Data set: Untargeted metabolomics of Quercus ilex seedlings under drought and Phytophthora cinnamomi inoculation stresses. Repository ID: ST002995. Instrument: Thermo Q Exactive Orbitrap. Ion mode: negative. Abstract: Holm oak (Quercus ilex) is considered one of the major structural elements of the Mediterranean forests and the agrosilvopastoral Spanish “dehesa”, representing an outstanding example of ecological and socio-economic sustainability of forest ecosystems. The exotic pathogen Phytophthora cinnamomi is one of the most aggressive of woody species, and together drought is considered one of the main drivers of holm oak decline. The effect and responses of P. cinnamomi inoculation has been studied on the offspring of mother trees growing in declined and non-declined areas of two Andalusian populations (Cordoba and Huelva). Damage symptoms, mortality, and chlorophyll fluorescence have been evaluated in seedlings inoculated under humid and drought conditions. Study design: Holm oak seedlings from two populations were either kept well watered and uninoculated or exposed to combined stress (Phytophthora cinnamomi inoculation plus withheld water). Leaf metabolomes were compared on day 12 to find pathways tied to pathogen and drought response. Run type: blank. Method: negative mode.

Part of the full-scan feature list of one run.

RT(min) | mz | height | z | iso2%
12.87 | 228.963 | 5.4e5 | - | -
12.87 | 730.836 | 2.7e5 | - | -
12.87 | 324.917 | 2.3e5 | - | -
12.87 | 678.766 | 1.6e5 | - | -
12.87 | 410.847 | 1.5e5 | - | -
12.87 | 545.824 | 1.5e5 | - | -
12.88 | 181.976 | 8.2e5 | - | -
12.88 | 576.834 | 3.4e5 | - | -
12.88 | 157.012 | 1.7e5 | - | -
12.88 | 177.957 | 1.7e5 | - | -
12.88 | 888.743 | 1.6e5 | - | -
12.88 | 535.823 | 1.5e5 | - | -
12.89 | 130.983 | 2.0e5 | - | -
12.89 | 181.947 | 1.8e5 | - | -
12.89 | 726.781 | 1.5e5 | - | -
12.89 | 99.006 | 1.2e6 | - | -
12.90 | 266.904 | 3.3e5 | - | -
12.90 | 338.893 | 1.9e5 | - | -
12.90 | 674.781 | 1.9e5 | - | -
12.90 | 613.811 | 1.7e5 | - | -
12.90 | 600.829 | 8.2e5 | - | -
12.90 | 420.890 | 4.9e5 | - | -
12.90 | 333.938 | 2.2e5 | - | -
12.90 | 376.903 | 1.6e5 | - | -
12.91 | 667.849 | 2.5e5 | - | -
12.91 | 110.985 | 2.4e5 | - | -
12.91 | 516.896 | 2.2e5 | - | -
12.91 | 666.840 | 1.9e5 | - | -
12.91 | 769.831 | 1.5e5 | - | -
12.91 | 600.778 | 1.5e5 | - | -
12.91 | 113.554 | 8.5e5 | - | -
12.91 | 112.420 | 8.3e5 | - | -
12.91 | 749.811 | 2.0e5 | - | -
12.91 | 534.857 | 1.9e5 | - | -
12.92 | 508.847 | 2.8e5 | - | -
12.92 | 467.835 | 2.2e5 | - | -
12.92 | 573.825 | 1.6e5 | - | -
12.92 | 527.446 | 2.1e6 | 1 | 8
12.92 | 540.853 | 1.7e5 | - | -
12.92 | 507.875 | 1.7e5 | - | -
12.92 | 143.952 | 1.6e5 | - | -
12.92 | 888.743 | 1.5e5 | - | -
12.92 | 814.739 | 1.5e5 | - | -
12.93 | 338.887 | 1.8e5 | - | -
12.93 | 166.961 | 3.7e5 | - | -
12.93 | 516.826 | 2.0e5 | - | -
12.93 | 412.882 | 1.5e5 | - | -
12.94 | 284.915 | 2.9e6 | - | -
12.94 | 752.768 | 2.8e5 | - | -
12.94 | 732.828 | 2.4e5 | - | -
12.94 | 256.930 | 2.3e5 | - | -
12.94 | 129.976 | 1.4e6 | - | -
12.94 | 532.841 | 9.2e5 | - | -
12.94 | 730.787 | 3.8e5 | - | -
12.94 | 480.869 | 3.0e5 | - | -
12.94 | 652.800 | 2.3e5 | - | -
12.94 | 579.817 | 1.5e5 | - | -
12.94 | 392.905 | 1.5e5 | - | -
12.95 | 312.885 | 4.7e5 | - | -
12.95 | 521.862 | 1.8e5 | - | -
12.95 | 798.773 | 1.5e5 | - | -
12.95 | 426.856 | 4.8e5 | - | -
12.95 | 136.983 | 2.9e5 | - | -
12.95 | 248.973 | 2.5e5 | - | -
12.95 | 572.851 | 1.7e5 | - | -
12.95 | 571.834 | 1.6e5 | - | -
12.96 | 494.844 | 3.6e5 | - | -
12.96 | 537.841 | 1.9e5 | - | -
12.97 | 148.949 | 2.1e5 | - | -
12.97 | 641.813 | 1.6e5 | - | -
12.97 | 126.953 | 1.5e5 | - | -
12.97 | 712.808 | 1.5e5 | - | -
12.98 | 96.966 | 3.5e5 | - | -
12.98 | 278.937 | 3.1e5 | - | -
12.98 | 510.829 | 1.6e5 | - | -
12.98 | 382.911 | 1.8e5 | - | -
12.98 | 736.751 | 1.8e5 | - | -
12.99 | 352.903 | 1.8e6 | - | -
12.99 | 262.911 | 5.0e5 | - | -
12.99 | 650.816 | 3.9e5 | - | -
12.99 | 562.831 | 2.8e5 | - | -
12.99 | 332.173 | 2.1e5 | - | -
12.99 | 174.963 | 1.9e5 | - | -
12.99 | 448.838 | 1.8e5 | - | -
12.99 | 808.772 | 3.5e5 | - | -
12.99 | 314.923 | 2.2e5 | - | -
12.99 | 358.869 | 1.8e5 | - | -
12.99 | 718.801 | 1.7e5 | - | -
13.00 | 452.871 | 2.5e6 | - | -
13.00 | 260.916 | 1.1e6 | - | -
13.00 | 238.910 | 2.0e5 | - | -
13.00 | 113.555 | 9.6e5 | - | -
13.00 | 112.421 | 9.4e5 | - | -
13.00 | 377.866 | 2.2e5 | - | -
13.00 | 814.740 | 1.8e5 | - | -
13.01 | 662.800 | 5.4e5 | - | -
13.01 | 233.154 | 2.0e5 | - | -
13.01 | 646.783 | 1.6e5 | - | -
13.02 | 470.871 | 3.8e5 | - | -
13.02 | 573.825 | 2.2e5 | - | -
